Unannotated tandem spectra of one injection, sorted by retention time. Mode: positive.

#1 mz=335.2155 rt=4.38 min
mass | RelativeIntensity
:--- | :---
97.8763 | 1.00
125.8574 | 0.38
151.0886 | 0.80
155.1102 | 0.53
158.8883 | 0.98
207.0988 | 0.91
215.0797 | 0.65
223.1401 | 0.69
225.1156 | 0.95
237.1579 | 0.62
277.1705 | 0.93
279.1169 | 0.93
279.1568 | 0.67
290.0692 | 0.35
296.8850 | 0.25
304.1166 | 0.64
310.3263 | 0.31
333.0736 | 0.45
333.1520 | 0.71
333.2080 | 0.64

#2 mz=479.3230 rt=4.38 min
mass | RelativeIntensity
:--- | :---
126.0450 | 0.39
131.8967 | 0.40
167.1030 | 0.33
171.0418 | 0.29
203.0798 | 0.28
214.0505 | 0.41
223.0955 | 0.27
225.7432 | 0.45
227.1239 | 0.33
230.9191 | 0.45
243.1725 | 0.34
249.1431 | 0.29
251.1616 | 1.00
252.1646 | 0.34
253.1268 | 0.32
255.0875 | 0.28
265.1373 | 0.40
275.1838 | 0.35
285.2890 | 0.36
317.1691 | 0.30
320.2320 | 0.33
347.1867 | 0.31
353.1907 | 0.29
365.2390 | 0.31
408.8945 | 0.26
410.3608 | 0.37
438.4275 | 0.27
441.2701 | 0.26
442.0356 | 0.26
458.2336 | 0.38
459.2252 | 0.36
459.2541 | 0.36
477.1502 | 0.29
477.1893 | 0.29
477.2405 | 0.47
477.2776 | 0.57

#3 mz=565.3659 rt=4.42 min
mass | RelativeIntensity
:--- | :---
123.0905 | 0.35
137.0619 | 0.36
147.0426 | 0.31
184.0748 | 0.31
215.1467 | 0.40
250.1555 | 0.27
251.1680 | 0.29
256.1088 | 0.28
257.0716 | 0.27
277.0986 | 0.31
297.1043 | 0.33
315.1022 | 0.41
319.1606 | 0.30
326.1499 | 0.36
335.9345 | 0.33
337.1031 | 1.00
367.2308 | 0.30
371.1527 | 0.37
387.1245 | 0.31
391.2119 | 0.30
411.0987 | 0.38
441.1611 | 0.29
450.2329 | 0.37
451.6658 | 0.27
473.3619 | 0.30
501.0140 | 0.33
501.1387 | 0.30
509.3032 | 0.29
520.2267 | 0.33
549.3419 | 0.30
551.2132 | 0.30
563.2734 | 0.39
563.2912 | 0.33
563.3072 | 0.39
563.3600 | 0.73
565.3630 | 0.93

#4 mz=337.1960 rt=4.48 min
mass | RelativeIntensity
:--- | :---
127.1152 | 0.15
156.1329 | 0.16
160.0896 | 0.13
166.9149 | 0.14
169.8696 | 0.16
171.1223 | 0.15
177.0968 | 0.14
203.1391 | 0.13
205.1582 | 0.14
206.1858 | 0.10
239.7700 | 0.17
241.7465 | 0.10
249.1359 | 0.18
254.2581 | 0.15
258.1863 | 0.10
259.1530 | 0.14
263.1446 | 0.18
264.1691 | 0.14
265.1729 | 0.18
266.1981 | 0.14
267.1016 | 0.11
277.9074 | 0.14
281.0618 | 0.12
281.1685 | 0.14
284.7610 | 0.13
286.1768 | 0.16
289.8145 | 0.16
294.2020 | 0.27
301.1833 | 0.10
306.1431 | 0.21
316.9489 | 0.14
317.7467 | 0.10
321.2973 | 0.16
335.1819 | 0.10
335.2156 | 0.17
337.1999 | 1.00

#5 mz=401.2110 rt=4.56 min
mass | RelativeIntensity
:--- | :---
105.1136 | 0.57
113.8737 | 0.89
123.0417 | 0.66
144.0792 | 0.64
145.0652 | 0.77
147.0448 | 0.95
157.0818 | 0.66
159.1239 | 0.64
160.9898 | 0.50
171.1378 | 0.66
199.1195 | 0.89
225.1540 | 0.64
227.1324 | 0.79
229.0864 | 0.80
245.1407 | 0.82
247.1485 | 0.55
249.1426 | 0.95
250.1678 | 0.66
264.0849 | 0.48
270.2399 | 0.55
283.0606 | 0.57
314.0110 | 0.66
317.0799 | 0.73
325.1977 | 0.59
354.2269 | 0.66
365.1812 | 0.57
365.2268 | 0.45
378.2198 | 0.68
381.2528 | 0.71
382.2678 | 0.43
383.2062 | 0.46
384.2121 | 1.00
387.1397 | 0.39
387.1789 | 0.36
399.1762 | 0.80
399.2279 | 0.70

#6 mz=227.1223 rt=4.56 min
mass | RelativeIntensity
:--- | :---
96.0886 | 0.24
123.1279 | 0.17
129.9583 | 0.18
149.0621 | 0.21
152.1299 | 0.19
165.1222 | 0.07
183.1280 | 0.20
189.0221 | 0.18
196.9209 | 0.16
207.0955 | 0.17
210.0822 | 0.19
211.1307 | 0.23
227.1229 | 1.00

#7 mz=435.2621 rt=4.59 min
mass | RelativeIntensity
:--- | :---
117.0391 | 0.45
135.0838 | 0.55
139.0732 | 0.31
163.0676 | 0.43
181.0553 | 0.40
184.1101 | 0.47
209.0827 | 0.42
209.1230 | 0.31
213.1023 | 0.71
226.0812 | 0.38
229.0326 | 0.43
233.0775 | 0.41
247.0990 | 0.50
249.0614 | 0.31
251.1168 | 0.38
261.1117 | 0.46
275.1475 | 0.43
296.1858 | 0.32
301.1389 | 0.41
307.2241 | 0.44
317.1302 | 0.38
320.3638 | 0.51
323.0698 | 0.41
330.1956 | 0.45
333.1789 | 0.38
334.1314 | 0.37
341.0871 | 0.38
377.7600 | 0.43
393.1160 | 0.36
399.2207 | 0.54
413.2466 | 0.43
418.1997 | 0.39
418.2689 | 0.43
433.2146 | 1.00
433.2308 | 0.54
433.2540 | 0.97

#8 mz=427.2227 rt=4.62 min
mass | RelativeIntensity
:--- | :---
89.8959 | 0.34
108.0852 | 0.62
111.0770 | 0.44
132.1024 | 0.46
133.0971 | 0.42
133.9826 | 0.36
144.1057 | 0.46
149.0915 | 0.35
163.1056 | 0.35
165.1353 | 0.35
177.0148 | 0.43
195.2072 | 0.45
206.0059 | 0.35
213.1108 | 0.48
222.1035 | 0.54
233.1534 | 0.36
243.0979 | 0.39
261.1018 | 0.47
269.1452 | 0.47
275.1258 | 0.38
279.9486 | 0.37
298.1791 | 0.41
298.8910 | 0.46
338.1562 | 0.56
357.2154 | 0.42
362.2134 | 0.51
363.3469 | 0.43
372.3979 | 0.45
384.1970 | 0.35
387.1990 | 0.42
399.1170 | 0.42
408.2425 | 0.42
409.1704 | 0.38
412.3669 | 0.46
414.6617 | 0.35
425.2415 | 1.00

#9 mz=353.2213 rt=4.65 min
mass | RelativeIntensity
:--- | :---
89.0186 | 0.20
117.0669 | 0.10
125.1014 | 0.23
133.0281 | 0.11
163.1106 | 0.16
182.0335 | 0.17
199.7943 | 0.23
209.1141 | 0.14
227.2016 | 0.17
241.8116 | 0.15
253.9441 | 0.08
253.9663 | 0.06
271.1931 | 0.21
288.1533 | 0.14
293.9768 | 0.12
316.0602 | 0.19
319.1853 | 0.15
327.1138 | 0.09
331.3318 | 0.20
335.1359 | 0.20
335.2270 | 0.16
338.1121 | 0.22
343.0746 | 0.07
351.1061 | 0.06
351.1810 | 0.31
351.2151 | 1.00
351.2635 | 0.14

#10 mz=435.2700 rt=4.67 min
mass | RelativeIntensity
:--- | :---
93.0384 | 0.12
95.0515 | 0.11
99.9626 | 0.11
101.9143 | 0.12
136.8382 | 0.12
161.9509 | 0.15
167.0641 | 0.11
167.1078 | 0.16
170.8776 | 0.11
177.0941 | 0.14
181.0439 | 0.11
202.2493 | 0.12
204.0393 | 0.16
209.0797 | 0.12
219.1440 | 0.14
225.0824 | 0.13
226.0839 | 0.13
236.0860 | 0.11
251.1259 | 0.13
253.7950 | 0.14
270.1255 | 0.17
291.1918 | 0.12
321.1118 | 0.14
333.1711 | 0.15
333.2111 | 0.14
353.1565 | 0.14
374.2474 | 0.12
378.1929 | 0.12
415.2168 | 0.12
417.2692 | 0.14
417.6904 | 0.16
418.1624 | 0.11
418.2534 | 0.14
433.2144 | 0.26
433.2575 | 0.32
435.2686 | 1.00

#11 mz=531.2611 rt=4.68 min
mass | RelativeIntensity
:--- | :---
107.0839 | 0.71
123.1169 | 0.86
137.0734 | 1.00
151.0737 | 0.90
163.1461 | 0.70
165.0814 | 0.63
167.0692 | 0.63
181.0814 | 0.63
187.0898 | 0.75
189.1344 | 0.76
226.1228 | 0.67
254.0836 | 0.63
263.1188 | 0.70
264.1270 | 0.70
321.1582 | 0.71
330.1735 | 0.76
357.1896 | 0.67
377.1949 | 0.75
379.1301 | 0.73
410.1869 | 0.76
455.2298 | 0.65
459.2517 | 0.78
472.1801 | 0.70
476.2760 | 0.87
492.2624 | 0.75
497.2295 | 0.83
507.1894 | 0.70
508.6921 | 0.67
513.1505 | 0.78
513.2794 | 0.70
514.2097 | 0.90
517.3004 | 0.71
528.3337 | 0.73
529.2413 | 0.73
529.3194 | 0.73
531.2559 | 0.75

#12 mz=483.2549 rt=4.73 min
mass | RelativeIntensity
:--- | :---
128.0684 | 0.81
137.0663 | 0.66
138.0631 | 0.71
142.0722 | 0.86
163.0723 | 0.53
225.0285 | 0.69
225.1629 | 0.54
227.1264 | 0.71
242.0962 | 0.58
245.1999 | 0.86
263.0799 | 0.54
265.1361 | 0.61
269.1285 | 0.85
271.1928 | 0.61
273.1498 | 0.75
278.0433 | 1.00
285.1170 | 0.58
298.1134 | 0.54
307.1432 | 0.68
331.0599 | 0.54
339.1006 | 0.88
351.2111 | 0.73
387.2298 | 0.56
388.0919 | 0.76
397.1546 | 0.76
435.2234 | 0.69
443.1401 | 0.68
445.3425 | 0.81
447.2682 | 0.86
458.1814 | 0.61
463.2696 | 0.64
465.2595 | 0.81
465.2938 | 0.68
469.1399 | 0.78
469.3684 | 0.54
481.2884 | 0.69

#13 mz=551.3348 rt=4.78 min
mass | RelativeIntensity
:--- | :---
74.9926 | 0.31
123.0308 | 0.38
163.0826 | 0.33
183.1281 | 0.30
227.1716 | 0.28
251.1192 | 0.33
259.0955 | 0.32
267.0626 | 0.30
286.1061 | 0.30
309.1664 | 0.28
336.1460 | 0.32
347.1638 | 0.43
365.1396 | 0.28
367.1086 | 0.30
376.8549 | 0.30
379.1806 | 0.28
397.1827 | 0.29
401.1872 | 0.40
408.2101 | 0.33
433.2123 | 0.45
459.2006 | 0.28
483.2863 | 0.35
494.2074 | 0.32
495.2788 | 0.28
496.3469 | 0.28
507.2837 | 0.28
517.2300 | 0.35
520.1992 | 0.29
522.9447 | 0.40
529.2812 | 0.29
529.7805 | 0.40
531.3071 | 0.30
548.3009 | 0.50
549.2953 | 1.00
549.3381 | 0.81
549.3735 | 0.56

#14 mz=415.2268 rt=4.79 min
mass | RelativeIntensity
:--- | :---
75.8915 | 0.32
140.9832 | 0.37
145.1132 | 0.63
148.0531 | 0.41
181.0467 | 0.47
209.1113 | 0.45
227.1235 | 0.81
230.1180 | 0.39
238.0780 | 0.61
241.0848 | 0.42
247.1675 | 0.32
252.0794 | 0.31
260.1409 | 0.40
261.1113 | 0.26
263.0930 | 0.45
263.1189 | 0.35
278.1829 | 0.33
278.7143 | 0.41
296.1581 | 0.33
301.1385 | 0.35
303.2041 | 0.51
310.0840 | 0.36
340.2124 | 0.43
357.1315 | 0.38
362.2662 | 0.36
372.2403 | 0.43
377.2684 | 0.45
380.0726 | 0.42
390.3658 | 0.36
397.1669 | 0.32
397.2303 | 0.37
398.2147 | 0.32
399.2480 | 1.00
413.0500 | 0.33
413.2055 | 0.41
413.2557 | 0.28

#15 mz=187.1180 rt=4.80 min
mass | RelativeIntensity
:--- | :---
103.9010 | 0.50
107.0880 | 0.43
117.9731 | 0.05
130.8995 | 0.32
145.1011 | 0.39
169.0716 | 0.38
171.1015 | 0.88
187.1203 | 1.00

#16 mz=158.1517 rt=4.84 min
mass | RelativeIntensity
:--- | :---
91.9608 | 0.21
97.9748 | 0.26
114.0906 | 0.07
133.0971 | 0.20
141.9562 | 0.19
147.0329 | 0.22
158.1534 | 1.00

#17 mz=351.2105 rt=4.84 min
mass | RelativeIntensity
:--- | :---
109.0662 | 0.08
135.1161 | 0.08
143.0896 | 0.13
161.0557 | 0.06
161.1315 | 0.13
165.0892 | 0.15
167.0694 | 0.10
201.1471 | 0.10
225.1035 | 0.11
229.1620 | 0.17
237.1179 | 0.08
241.0788 | 0.13
253.1171 | 0.11
266.1463 | 0.06
283.9155 | 0.11
288.7755 | 0.11
315.2294 | 0.10
318.2190 | 0.12
324.1653 | 0.09
327.8127 | 0.06
332.2820 | 0.16
333.2114 | 0.14
334.7136 | 0.04
343.1116 | 0.08
349.1589 | 0.06
349.1947 | 0.24
349.2329 | 0.08
351.2101 | 1.00

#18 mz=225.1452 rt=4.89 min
mass | RelativeIntensity
:--- | :---
90.0901 | 0.62
94.0604 | 0.21
97.0998 | 0.61
104.9524 | 0.45
119.0758 | 0.42
125.0722 | 0.71
145.1033 | 0.39
175.1437 | 0.54
178.9767 | 0.61
181.0543 | 0.52
183.0577 | 0.20
185.0586 | 0.53
190.9973 | 0.40
193.0934 | 0.42
193.1572 | 0.66
200.9688 | 0.31
201.0393 | 0.60
205.9854 | 0.53
207.0350 | 0.61
207.1353 | 0.44
207.1554 | 0.53
207.9812 | 0.54
209.1425 | 0.44
209.7849 | 0.35
210.1915 | 0.31
211.1656 | 0.91
215.0118 | 0.49
223.0620 | 0.38
223.0918 | 0.79
223.1631 | 0.61
225.1452 | 1.00

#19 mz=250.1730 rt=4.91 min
mass | RelativeIntensity
:--- | :---
104.1243 | 0.79
136.0523 | 0.75
137.1620 | 0.81
148.9261 | 0.58
168.9396 | 0.58
179.0703 | 0.41
187.1415 | 0.92
189.1672 | 0.98
191.1048 | 1.00
193.1131 | 0.91
203.1504 | 0.74
210.0909 | 0.70
214.8313 | 0.23
215.0589 | 0.62
224.9899 | 0.62
232.0937 | 0.66
239.2803 | 0.70
244.1042 | 0.25
248.1354 | 0.53
248.1666 | 0.66

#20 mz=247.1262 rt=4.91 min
mass | RelativeIntensity
:--- | :---
135.0471 | 0.21
149.9992 | 0.03
164.1901 | 0.22
167.9786 | 0.21
171.1144 | 0.24
189.1645 | 0.15
207.7807 | 0.16
226.0689 | 0.23
227.0515 | 0.18
237.8845 | 0.08
245.1086 | 0.26
247.1301 | 1.00

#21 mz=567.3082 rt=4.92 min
mass | RelativeIntensity
:--- | :---
158.0713 | 0.34
175.0500 | 0.35
217.1245 | 0.32
219.9108 | 0.30
229.0714 | 0.43
244.1011 | 0.38
251.1826 | 0.30
254.1470 | 0.39
261.2013 | 0.34
265.1405 | 0.51
278.9303 | 0.30
282.1439 | 0.28
297.2276 | 0.31
298.1754 | 0.31
327.2397 | 0.34
330.8248 | 0.29
338.1250 | 0.36
355.1191 | 0.35
357.2151 | 0.32
374.0742 | 0.34
386.8619 | 0.43
396.1519 | 0.43
415.2087 | 0.29
421.1511 | 0.55
422.1851 | 0.33
431.2012 | 0.38
439.2315 | 0.41
449.2112 | 0.36
454.2239 | 0.35
467.2582 | 0.40
509.2310 | 0.33
564.3657 | 0.29
565.2861 | 0.33
565.3384 | 0.62
565.3678 | 1.00
567.3077 | 0.54

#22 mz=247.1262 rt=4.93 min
mass | RelativeIntensity
:--- | :---
135.0515 | 0.76
150.1309 | 0.80
190.1184 | 0.76
196.9685 | 0.83
201.8420 | 0.39
204.1019 | 0.74
205.1240 | 0.28
208.0793 | 0.83
215.1115 | 1.00
225.1362 | 0.91
245.1035 | 0.63

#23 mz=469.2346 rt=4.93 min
mass | RelativeIntensity
:--- | :---
95.0962 | 0.39
109.0578 | 0.26
126.0985 | 0.24
139.1012 | 0.28
152.0416 | 0.28
166.8687 | 0.25
187.1034 | 0.31
192.0663 | 0.31
205.0357 | 0.20
205.1269 | 0.28
244.1229 | 0.29
247.1237 | 0.40
248.1322 | 0.24
267.1573 | 0.28
267.1862 | 0.31
271.1602 | 0.34
274.9557 | 0.37
285.1878 | 0.39
295.1986 | 0.30
304.1995 | 0.22
313.1935 | 0.32
325.1656 | 0.15
338.1157 | 0.34
374.2398 | 0.35
395.2770 | 0.13
403.1749 | 0.15
409.1798 | 0.35
433.2661 | 0.37
444.8641 | 0.29
445.1454 | 0.31
452.3044 | 0.21
453.2404 | 0.20
467.2259 | 0.20
467.2480 | 0.35
467.2980 | 0.35
469.2351 | 1.00

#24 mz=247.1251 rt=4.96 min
mass | RelativeIntensity
:--- | :---
127.0726 | 0.82
130.9747 | 0.73
135.0444 | 0.86
152.9954 | 0.63
204.9673 | 1.00
205.1269 | 0.53
206.1316 | 0.94
210.0651 | 0.76
245.1196 | 0.84

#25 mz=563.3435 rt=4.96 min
mass | RelativeIntensity
:--- | :---
153.0520 | 0.17
153.0914 | 0.18
187.1606 | 0.17
219.1000 | 0.15
221.1286 | 0.21
279.1565 | 0.18
291.1954 | 0.18
297.1180 | 0.15
304.2205 | 0.20
333.2258 | 0.21
337.1138 | 0.27
337.1722 | 0.18
338.1890 | 0.18
349.1993 | 0.15
350.1894 | 0.15
351.2144 | 0.19
364.2009 | 0.22
365.8779 | 0.17
367.2498 | 0.20
388.0492 | 0.21
417.2189 | 0.19
423.2092 | 0.17
447.2730 | 0.17
464.3031 | 0.20
470.8881 | 0.19
477.9674 | 0.22
487.2369 | 0.15
511.2994 | 0.15
516.0585 | 0.17
518.6843 | 0.20
545.3363 | 0.18
545.3967 | 0.18
561.1877 | 0.18
561.2477 | 0.18
561.3365 | 1.00
563.3484 | 0.43

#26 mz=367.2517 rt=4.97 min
mass | RelativeIntensity
:--- | :---
95.0458 | 0.13
110.0703 | 0.08
124.0573 | 0.11
165.0841 | 0.13
167.1645 | 0.04
177.1313 | 0.08
178.0916 | 0.13
194.1075 | 0.06
197.8523 | 0.05
215.1349 | 0.11
243.2468 | 0.22
249.1900 | 0.08
296.8641 | 0.09
313.1866 | 0.07
322.9586 | 0.10
326.1642 | 0.09
329.1942 | 0.07
333.2404 | 0.08
351.2293 | 0.08
351.2554 | 0.11
352.9585 | 0.05
365.1373 | 1.00
365.1874 | 0.22
365.2256 | 0.09
367.2471 | 0.08
367.2547 | 0.09

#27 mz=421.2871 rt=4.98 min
mass | RelativeIntensity
:--- | :---
109.1036 | 0.19
153.0865 | 0.18
204.1106 | 0.06
205.0928 | 0.14
211.1512 | 0.15
223.1310 | 0.18
227.1657 | 0.17
229.0656 | 0.23
247.1645 | 0.23
263.1255 | 0.28
291.1479 | 0.18
295.1623 | 0.12
305.1760 | 0.17
312.1273 | 0.22
315.1906 | 0.15
323.1984 | 0.15
329.0391 | 0.17
363.1155 | 0.14
364.1896 | 0.23
365.1208 | 0.23
377.1952 | 0.24
385.2823 | 0.16
399.1529 | 0.18
401.2034 | 0.12
401.2688 | 0.23
403.2671 | 0.16
412.2133 | 0.23
413.9042 | 0.16
416.4226 | 0.08
418.8916 | 0.18
419.1930 | 0.27
419.2424 | 0.46
419.2756 | 0.17
419.4621 | 0.04
419.7149 | 0.09
421.2906 | 1.00

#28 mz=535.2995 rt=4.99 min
mass | RelativeIntensity
:--- | :---
106.1078 | 0.20
125.0481 | 0.21
133.1017 | 0.17
181.9316 | 0.17
197.0552 | 0.18
203.0769 | 0.23
210.1026 | 0.25
223.0715 | 0.20
227.1387 | 0.23
248.1418 | 0.23
249.1084 | 0.25
265.1115 | 0.18
273.2193 | 0.17
283.1581 | 0.20
297.1695 | 0.19
327.0348 | 0.19
335.1762 | 0.21
349.1883 | 0.18
369.1518 | 0.21
374.1861 | 0.19
380.2125 | 0.25
395.1625 | 0.20
403.9349 | 0.20
415.2213 | 0.16
433.2374 | 0.21
465.2859 | 0.19
472.2843 | 0.20
478.1982 | 0.19
488.0721 | 0.22
498.2602 | 0.19
499.2692 | 0.17
503.3065 | 0.17
503.3423 | 0.20
533.2039 | 0.20
533.2615 | 0.23
533.3051 | 1.00

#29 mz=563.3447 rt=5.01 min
mass | RelativeIntensity
:--- | :---
81.0319 | 0.27
121.9252 | 0.36
177.1240 | 0.34
231.1763 | 0.33
258.2060 | 0.28
296.0934 | 0.34
299.1769 | 0.28
310.1160 | 0.29
327.0854 | 0.30
352.2114 | 0.33
353.2431 | 0.29
371.1335 | 0.34
374.1787 | 0.34
377.2187 | 0.31
382.1674 | 0.30
388.2653 | 0.40
419.2628 | 0.43
421.2948 | 0.28
435.2494 | 0.36
441.2702 | 0.32
451.2094 | 0.38
463.2559 | 0.34
492.3603 | 0.40
499.2651 | 0.38
505.3138 | 0.40
529.3141 | 0.41
530.2991 | 0.39
543.3494 | 0.34
545.3044 | 0.30
548.2877 | 0.36
549.3555 | 0.28
560.4719 | 0.28
561.2636 | 0.31
561.3085 | 0.45
561.3484 | 1.00
563.3525 | 0.90

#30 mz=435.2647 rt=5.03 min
mass | RelativeIntensity
:--- | :---
153.1286 | 0.53
163.0932 | 0.52
165.0895 | 0.45
174.0932 | 0.39
178.0839 | 0.37
187.0606 | 0.39
195.1436 | 0.38
197.0137 | 0.41
209.0858 | 0.29
215.0244 | 0.43
231.1522 | 0.52
239.0377 | 0.31
256.0614 | 0.44
274.1154 | 0.32
278.2466 | 0.48
288.2013 | 0.45
294.7116 | 0.32
313.2365 | 0.28
319.1789 | 0.34
329.1335 | 0.52
329.2021 | 0.29
333.1901 | 0.34
341.3080 | 0.37
345.2058 | 0.36
358.8731 | 0.37
375.1692 | 0.33
375.2035 | 0.39
377.2306 | 0.47
382.2806 | 0.44
390.1072 | 0.63
397.2629 | 0.37
400.1283 | 0.30
418.2489 | 0.45
419.2794 | 0.45
430.4958 | 0.38
433.2596 | 1.00

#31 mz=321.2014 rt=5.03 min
mass | RelativeIntensity
:--- | :---
107.0944 | 0.46
137.0947 | 0.26
155.1103 | 0.34
177.1661 | 0.45
209.1146 | 0.42
221.1261 | 0.33
228.1030 | 0.54
234.9045 | 0.33
241.0390 | 0.32
244.1608 | 0.47
251.0886 | 0.43
253.1048 | 0.27
261.1441 | 0.41
263.1162 | 0.34
275.0784 | 0.45
276.1391 | 0.39
290.1440 | 0.24
301.2463 | 0.40
303.1597 | 0.31
303.2082 | 0.33
307.0883 | 0.29
313.1449 | 0.41
319.1585 | 0.71
319.1920 | 0.80
319.2332 | 0.31
319.2856 | 0.66
321.2033 | 1.00

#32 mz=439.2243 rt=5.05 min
mass | RelativeIntensity
:--- | :---
105.0751 | 0.60
106.9049 | 0.32
111.0835 | 0.78
157.1770 | 0.40
168.1002 | 0.43
197.8329 | 0.65
215.0710 | 0.51
233.1202 | 0.51
269.1880 | 0.48
282.2046 | 1.00
283.1516 | 0.78
285.1782 | 0.36
287.2018 | 0.43
292.1067 | 0.71
292.2292 | 0.38
297.0806 | 0.54
300.0175 | 0.60
309.6746 | 0.70
327.1323 | 0.54
332.7541 | 0.75
356.8322 | 0.54
384.1623 | 0.57
390.3704 | 0.51
403.1556 | 0.57
419.2465 | 0.56
420.0130 | 0.56
421.2744 | 0.97
433.0100 | 0.57
435.2619 | 0.60
436.2798 | 0.68
436.4544 | 0.40
436.7455 | 0.25
437.2032 | 0.51
437.2362 | 0.60
437.2529 | 0.52

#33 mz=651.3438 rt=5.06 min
mass | RelativeIntensity
:--- | :---
167.0773 | 0.49
171.1017 | 0.34
237.0906 | 0.39
265.1377 | 0.36
291.1473 | 0.35
305.1554 | 0.31
309.1949 | 0.35
320.2000 | 0.36
331.1730 | 0.34
335.1729 | 0.38
337.0850 | 0.34
339.1345 | 0.32
348.1777 | 0.32
351.2223 | 0.44
365.1295 | 0.52
381.1837 | 0.31
383.1876 | 0.32
390.2091 | 0.40
391.6731 | 0.34
409.1845 | 0.43
422.0305 | 0.46
431.1855 | 0.39
439.1989 | 0.34
447.2020 | 0.36
452.7243 | 0.35
466.3345 | 0.33
477.2852 | 0.45
519.0204 | 0.39
567.3537 | 0.39
592.3271 | 0.50
607.1838 | 0.35
624.2319 | 0.42
641.3647 | 0.48
648.3193 | 1.00
648.3802 | 0.31
649.3502 | 0.43

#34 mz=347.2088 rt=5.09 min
mass | RelativeIntensity
:--- | :---
103.0568 | 0.76
183.1012 | 0.80
187.1416 | 0.95
193.1132 | 0.83
226.2187 | 0.75
233.1138 | 0.85
233.1502 | 0.78
241.1343 | 0.76
275.2628 | 0.54
293.2095 | 0.73
295.2032 | 0.64
305.1689 | 0.54
307.2656 | 0.88
308.2782 | 0.69
317.1617 | 0.36
319.1320 | 0.63
326.6712 | 1.00
330.1808 | 0.64
331.1436 | 0.19
345.1567 | 0.46
345.1884 | 0.75

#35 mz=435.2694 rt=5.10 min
mass | RelativeIntensity
:--- | :---
149.0622 | 0.19
156.9497 | 0.17
182.0469 | 0.23
183.1119 | 0.18
184.0693 | 0.16
189.0304 | 0.19
191.1076 | 0.25
193.0910 | 0.15
195.0930 | 0.20
201.1102 | 0.14
209.0882 | 0.21
221.2617 | 0.20
227.1325 | 0.15
228.1325 | 0.17
245.1377 | 0.23
259.1339 | 0.16
267.1341 | 0.19
275.2395 | 0.14
283.0239 | 0.20
293.1787 | 0.14
319.1994 | 0.14
331.3716 | 0.19
333.2147 | 0.14
349.1917 | 0.21
377.2490 | 0.21
391.1211 | 0.22
391.2274 | 0.15
393.1233 | 0.24
393.7233 | 0.15
401.3027 | 0.15
406.1777 | 0.14
415.2108 | 0.16
415.2695 | 0.17
419.2335 | 0.21
433.2517 | 0.18
435.2729 | 1.00

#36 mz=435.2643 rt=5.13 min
mass | RelativeIntensity
:--- | :---
107.0488 | 0.28
121.0650 | 0.38
135.0790 | 0.35
173.0910 | 0.24
187.1170 | 0.36
188.0656 | 0.39
193.1214 | 0.28
193.9382 | 0.30
219.1057 | 0.26
220.1056 | 0.19
221.1196 | 0.28
227.1235 | 0.24
239.1140 | 0.28
289.1203 | 0.22
295.1963 | 0.30
319.9929 | 0.25
320.1780 | 0.24
321.1974 | 0.20
322.2148 | 0.20
323.1766 | 0.22
333.2038 | 0.25
335.1848 | 0.33
359.1513 | 0.26
377.1292 | 0.39
377.1910 | 0.20
378.2277 | 0.24
397.1866 | 0.24
408.2582 | 0.36
411.0943 | 0.25
415.2607 | 0.28
417.2309 | 0.42
420.4692 | 0.27
433.1997 | 0.20
433.2354 | 0.81
433.2637 | 1.00
433.3157 | 0.45

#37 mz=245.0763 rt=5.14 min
mass | RelativeIntensity
:--- | :---
116.9828 | 0.18
130.0831 | 0.35
135.0511 | 0.43
196.8342 | 0.37
223.1098 | 0.46
225.9341 | 0.35
238.1300 | 0.42
238.2160 | 0.44
240.0165 | 0.37
241.1154 | 0.36
245.0770 | 1.00

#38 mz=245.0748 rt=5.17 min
mass | RelativeIntensity
:--- | :---
81.9840 | 0.74
123.1079 | 0.63
135.0570 | 1.00
171.0856 | 0.50
184.1042 | 0.85
186.8881 | 0.83
198.9902 | 1.00
205.1324 | 0.94
206.1284 | 0.61
228.0571 | 0.48
229.1314 | 0.52
236.0704 | 0.69

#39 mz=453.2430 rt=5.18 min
mass | RelativeIntensity
:--- | :---
109.0639 | 0.23
133.0601 | 0.23
134.0711 | 0.23
143.1179 | 0.26
149.9966 | 0.24
177.0886 | 0.22
179.0407 | 0.16
193.1544 | 0.28
199.0070 | 0.23
207.1698 | 0.24
209.1138 | 0.21
216.1926 | 0.17
229.1374 | 0.15
233.1529 | 0.17
261.0981 | 0.20
291.1677 | 0.20
299.8684 | 0.16
301.1243 | 0.13
309.1415 | 0.18
310.0275 | 0.21
313.1755 | 0.13
316.1341 | 0.28
355.2538 | 0.16
365.6565 | 0.17
390.8884 | 0.21
399.1878 | 0.16
400.1945 | 0.17
413.2597 | 0.23
421.2445 | 0.18
432.2470 | 0.27
433.2614 | 0.22
435.7216 | 0.22
437.8139 | 0.20
451.2293 | 0.41
451.3519 | 0.21
453.2454 | 1.00

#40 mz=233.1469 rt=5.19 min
mass | RelativeIntensity
:--- | :---
135.0511 | 0.23
161.1312 | 0.20
168.9317 | 0.29
176.0784 | 0.22
177.1205 | 0.13
193.1157 | 0.09
200.0839 | 0.17
210.8819 | 0.04
220.1231 | 0.18
231.1242 | 0.13
233.1496 | 1.00

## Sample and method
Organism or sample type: Homo sapiens
Acquired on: maXis
Run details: method: electrospray ionization (positive), C18 reverse phase, maXis Impact; extract: ethanol-water (1:1); clinical group: healthy; material: skin swab
Data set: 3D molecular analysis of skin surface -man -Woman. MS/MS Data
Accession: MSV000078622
